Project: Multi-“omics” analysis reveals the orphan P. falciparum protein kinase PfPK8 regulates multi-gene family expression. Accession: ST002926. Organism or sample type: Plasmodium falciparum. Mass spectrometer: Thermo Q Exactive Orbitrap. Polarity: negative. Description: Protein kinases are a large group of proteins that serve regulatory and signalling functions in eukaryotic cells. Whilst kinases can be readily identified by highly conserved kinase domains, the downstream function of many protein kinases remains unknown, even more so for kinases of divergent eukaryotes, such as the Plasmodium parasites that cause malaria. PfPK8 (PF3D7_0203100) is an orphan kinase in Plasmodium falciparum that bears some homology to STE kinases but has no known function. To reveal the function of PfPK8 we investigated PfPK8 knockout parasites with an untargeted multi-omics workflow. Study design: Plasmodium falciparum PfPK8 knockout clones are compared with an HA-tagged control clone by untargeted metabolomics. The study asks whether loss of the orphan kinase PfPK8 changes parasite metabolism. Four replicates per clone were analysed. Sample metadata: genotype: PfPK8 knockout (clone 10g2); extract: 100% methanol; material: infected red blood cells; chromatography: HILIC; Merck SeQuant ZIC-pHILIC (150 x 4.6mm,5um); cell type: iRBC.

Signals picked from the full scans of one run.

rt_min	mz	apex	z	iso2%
23.30	156.944	1.2e5	-	-
23.30	148.962	7.2e4	-	-
23.33	112.994	2.1e5	-	-
23.44	112.978	1.8e5	-	-
23.44	112.997	7.9e4	-	-
23.51	112.972	5.3e4	-	-
23.53	98.967	5.0e4	-	-
23.55	89.024	2.7e5	-	-
23.61	112.974	9.0e4	-	-
23.61	293.065	6.9e4	-	-
23.63	89.024	2.6e5	-	-
23.63	229.062	1.7e5	1	8
23.63	257.087	6.9e4	-	-
23.65	112.977	2.1e5	-	-
23.65	211.060	9.4e4	1	-
23.65	91.022	6.7e4	-	-
23.66	369.200	4.1e5	1	-
23.66	521.328	3.7e5	1	4
23.66	543.303	1.2e5	-	-
23.66	174.101	1.2e5	-	-
23.66	695.439	1.1e5	1	6
23.66	156.078	9.9e4	-	-
23.66	385.166	8.5e4	-	-
23.66	619.301	8.4e4	1	-
23.66	641.279	5.4e4	1	-
23.66	391.180	5.4e4	-	-
23.66	559.276	4.9e4	-	-
23.68	445.191	1.0e5	1	-
23.68	717.418	5.5e4	1	-
23.68	112.999	5.3e4	-	-
23.68	467.169	4.9e4	-	-
23.70	565.287	6.6e4	1	-
23.70	407.145	4.9e4	-	-
23.72	271.083	1.2e5	-	-
23.72	251.094	5.2e4	-	-
23.73	213.085	2.8e5	-	-
23.73	173.117	9.9e4	-	-
23.73	178.060	8.0e4	-	-
23.73	391.168	5.0e4	1	36
23.73	295.032	4.8e4	-	-
23.75	112.993	2.0e5	-	-
23.75	173.120	1.7e5	-	-
23.79	89.024	2.4e5	-	-
23.80	90.971	1.2e5	-	-
23.82	235.079	8.4e4	-	-
23.84	253.077	1.0e5	-	-
23.94	112.995	1.8e5	-	-
23.94	112.979	1.4e5	-	-
24.07	112.977	2.0e5	-	-
24.07	112.996	1.3e5	-	-
24.14	176.942	5.1e4	-	-
24.18	136.949	7.0e4	-	-
24.18	136.940	5.8e4	-	-
24.18	112.999	5.0e4	-	-
24.20	132.984	7.6e4	-	-
24.31	112.993	2.0e5	-	-
24.33	118.942	7.5e4	-	-
24.38	96.970	3.4e5	-	-
24.40	94.993	1.0e5	-	-
24.40	88.040	4.8e4	-	-
24.42	89.024	2.7e5	1	-
24.44	90.971	1.8e5	-	-
24.44	120.972	4.9e4	-	-
24.46	148.962	7.4e4	-	-
24.51	112.993	1.9e5	-	-
24.53	89.024	2.4e5	-	-
24.55	98.967	4.8e4	-	-
24.57	112.977	2.3e5	-	-
24.64	89.024	2.3e5	-	-
24.72	112.999	6.1e4	-	-
24.73	89.024	2.5e5	-	-
24.81	112.994	2.0e5	-	-
24.83	112.972	4.9e4	-	-
24.88	112.979	1.3e5	-	-
25.02	112.975	1.2e5	-	-
25.05	89.024	2.3e5	1	-
25.07	112.979	1.4e5	-	-
25.24	112.977	2.0e5	-	-
25.30	96.970	2.7e5	-	-
25.30	90.971	1.7e5	-	-
25.58	89.024	2.5e5	-	-
25.58	112.977	2.1e5	-	-
25.58	90.971	1.5e5	-	-
25.69	112.996	1.4e5	-	-
25.73	89.024	2.3e5	-	-
25.73	112.979	1.0e5	-	-
25.73	112.999	5.5e4	-	-
25.73	158.976	5.1e4	-	-
25.75	156.944	1.5e5	-	-
25.80	112.979	1.6e5	-	-
25.80	222.915	1.2e5	-	-
25.80	158.944	4.9e4	-	-
25.82	180.958	1.8e5	1	13
25.82	262.907	6.7e4	-	-
25.82	204.913	6.5e4	-	-
25.82	112.972	5.2e4	-	-
25.82	158.934	5.2e4	-	-
25.82	244.906	4.8e4	-	-
25.84	246.930	1.8e5	1	17
25.84	328.879	8.6e4	-	-
25.84	394.850	6.9e4	-	-
25.84	312.901	6.2e4	1	-
25.84	224.916	5.9e4	-	-
25.84	286.922	5.1e4	-	-
25.84	224.906	5.1e4	-	-
25.86	352.895	7.8e4	1	-
25.86	436.838	7.2e4	-	-
25.86	283.907	5.2e4	-	-
25.88	112.994	2.2e5	-	-
25.88	336.888	1.2e5	2	-
25.88	303.903	1.2e5	2	-
25.88	250.921	1.1e5	2	-
25.88	344.877	8.9e4	-	-
25.88	397.859	7.7e4	-	-
25.88	364.874	7.3e4	-	-
25.88	311.892	6.7e4	-	-
25.88	418.868	6.6e4	1	-
25.88	239.930	6.2e4	-	-
25.88	434.843	5.2e4	-	-
25.88	416.841	5.0e4	-	-
25.88	503.824	4.9e4	-	-
25.89	356.885	1.2e5	2	-
25.89	409.867	1.1e5	2	-
25.89	442.853	8.9e4	1	-
25.89	291.895	8.3e4	-	-
25.89	417.856	6.3e4	-	-
25.89	450.841	5.5e4	-	-
25.91	462.848	9.3e4	2	-
25.91	495.836	8.6e4	-	-
25.91	101.024	7.8e4	-	-
25.91	548.819	6.8e4	-	-
25.91	515.831	6.6e4	-	-
25.91	376.864	4.8e4	-	-
25.93	114.990	5.0e4	-	-
25.95	115.040	9.5e4	-	-
25.95	98.967	5.1e4	-	-
25.96	91.022	6.0e4	-	-
25.96	792.744	5.5e4	-	-
25.96	610.823	4.9e4	-	-
25.98	100.976	9.4e4	-	-
25.98	686.279	7.1e4	-	-
25.98	746.752	5.6e4	-	-
25.98	400.924	4.9e4	-	-
26.00	112.996	1.2e5	-	-
26.00	112.999	8.1e4	-	-
26.01	112.977	2.0e5	-	-
26.01	206.929	7.0e4	-	-
26.01	1049.983	6.8e4	-	-
26.01	855.725	5.4e4	-	-
26.05	984.175	9.8e4	-	-
26.05	184.950	8.4e4	-	-
26.06	122.979	2.7e5	-	-
26.06	100.995	2.7e5	-	-
26.06	144.991	1.2e5	-	-
26.08	188.911	1.8e5	-	-
26.08	979.343	6.2e4	-	-
26.09	89.024	3.3e5	-	-
26.09	838.058	2.0e5	-	-
26.09	738.114	1.4e5	-	-
26.09	142.982	1.3e5	-	-
26.11	188.916	3.9e5	-	-
26.11	166.938	1.6e5	-	-
26.11	140.990	9.4e4	-	-
26.13	1116.636	1.7e5	-	-
26.13	206.958	1.3e5	-	-
26.13	966.010	8.3e4	-	-
26.14	228.901	3.0e5	-	-
26.14	206.971	2.4e5	-	-
26.14	686.279	2.3e5	-	-
26.14	400.797	2.1e5	-	-
26.14	261.917	1.8e5	-	-
26.14	633.297	1.8e5	-	-
26.14	294.858	1.8e5	-	-
26.14	162.942	9.9e4	-	-
26.14	196.968	9.4e4	-	-
26.16	983.671	3.8e5	-	-
26.16	146.980	2.7e5	-	-
26.16	100.001	8.9e4	-	-
26.16	772.243	8.2e4	-	-
26.17	145.979	4.3e5	-	-
26.17	621.815	3.5e5	-	-
26.17	313.918	3.4e5	-	-
26.17	166.972	3.0e5	-	-
26.17	758.769	2.7e5	-	-
26.17	473.859	2.5e5	-	-
26.17	780.758	2.4e5	-	-
26.17	112.993	1.8e5	-	-
26.17	184.948	1.8e5	-	-
26.17	188.907	1.7e5	-	-
26.17	800.772	9.1e4	-	-
26.17	323.905	8.8e4	-	-
26.19	877.708	4.5e5	-	-
26.19	334.929	4.1e5	-	-
26.19	152.978	3.6e5	-	-
26.19	950.690	3.4e5	-	-
26.19	719.263	3.2e5	2	-
26.19	873.378	3.1e5	-	-
26.19	580.314	3.0e5	2	-
26.19	767.415	2.7e5	-	-
26.19	188.967	2.6e5	-	-
